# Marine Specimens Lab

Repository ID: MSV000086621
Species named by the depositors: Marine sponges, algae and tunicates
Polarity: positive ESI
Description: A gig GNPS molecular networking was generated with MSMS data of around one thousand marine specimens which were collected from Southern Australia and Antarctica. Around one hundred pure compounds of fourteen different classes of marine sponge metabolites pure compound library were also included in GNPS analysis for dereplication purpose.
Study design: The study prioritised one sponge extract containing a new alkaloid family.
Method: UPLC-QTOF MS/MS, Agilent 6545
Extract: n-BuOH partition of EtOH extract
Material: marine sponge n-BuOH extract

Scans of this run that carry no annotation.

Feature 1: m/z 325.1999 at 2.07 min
mass/charge: 57.0345,71.0492,130.0513,155.0461,156.0535,157.0608,169.0646,197.0529,239.0820,240.0853,241.0882,253.0935,254.0992,255.1059
Relative intensity: 437,319,419,288,276,283,266,227,184,999,243,663,648,286

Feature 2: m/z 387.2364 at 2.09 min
mass/charge: 57.0344,118.0517,127.1081,130.0512,145.0607,157.0601,158.0461,158.1495,159.0767,160.0788,215.1387,243.1091,313.1867,314.1877
Relative intensity: 134,85,157,145,69,114,83,126,999,163,183,155,380,123

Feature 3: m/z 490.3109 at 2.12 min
mass/charge: 56.0368,84.0676,105.0553,109.0886,121.0891,164.0923,182.0774,210.0742,220.1517,416.2597,428.2997,429.3051,472.2859,473.3588
Relative intensity: 104,395,113,109,111,130,114,417,235,238,999,337,159,121

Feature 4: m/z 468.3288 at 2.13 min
mass/charge: 58.0537,69.0587,81.0580,93.0561,95.0713,96.0300,107.0712,109.0865,110.0479,111.0642,121.0878,166.1078,180.1218,283.0905
Relative intensity: 463,199,292,458,360,229,263,451,999,260,347,447,253,300

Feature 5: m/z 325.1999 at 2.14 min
mass/charge: 57.0334,130.0523,154.0480,155.0458,156.0543,157.0594,169.0602,171.0760,239.0731,240.0852,241.0921,253.0933,254.0999,255.1080
Relative intensity: 328,170,77,85,277,100,125,297,98,999,110,263,176,297

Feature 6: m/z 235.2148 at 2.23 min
mass/charge: 56.0383,57.0596,68.0370,70.0530,79.0288,80.0370,81.0443,94.0542,95.0501,97.0637,108.0577,123.0769,165.1256,167.1393
Relative intensity: 85,127,75,73,149,81,109,52,188,999,62,69,178,89

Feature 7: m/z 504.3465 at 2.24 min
mass/charge: 81.0572,96.0316,107.0720,109.0899,111.0682,121.0488,121.0870,166.1067,194.1449,208.1523,222.1698,318.1914,442.3169,443.3164
Relative intensity: 503,338,337,422,275,343,287,544,292,359,495,338,999,366

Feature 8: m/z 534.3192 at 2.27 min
mass/charge: 82.0510,94.0252,149.0833,160.0590,162.0889,195.1127,263.1813,277.1646,278.1637,330.1916,470.3139,471.3167,472.3201,473.3202
Relative intensity: 53,50,42,47,45,41,47,281,59,52,999,391,151,51

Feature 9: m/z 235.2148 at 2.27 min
mass/charge: 68.0384,79.0321,80.0374,81.0482,82.0528,83.0469,94.0402,95.0475,97.0636,108.0593,111.0771,119.0366,165.1260,166.1283
Relative intensity: 371,351,999,637,440,207,354,658,323,250,246,193,877,339

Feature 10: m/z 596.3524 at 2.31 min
mass/charge: 280.1077,410.2123,411.2082,411.2286,516.3267,522.2992,522.3402,523.3088,534.3471,535.3454,535.3987,536.3430,578.3298,596.3491
Relative intensity: 44,82,30,30,43,143,39,140,961,349,34,60,47,999

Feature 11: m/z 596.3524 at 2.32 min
mass/charge: 180.1074,182.1097,351.1441,410.2160,517.3264,522.3032,523.3084,534.3442,535.3462,536.3478,536.3709,578.3334,579.3459,596.3444
Relative intensity: 34,30,44,85,32,75,67,788,341,82,62,65,77,999

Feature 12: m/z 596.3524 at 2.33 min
mass/charge: 71.0742,121.0519,132.0425,410.2161,412.2141,522.3096,523.3084,534.3464,535.3446,536.3409,578.3323,579.2873,579.3409,596.3458
Relative intensity: 69,137,59,95,66,163,124,999,572,85,129,58,54,952
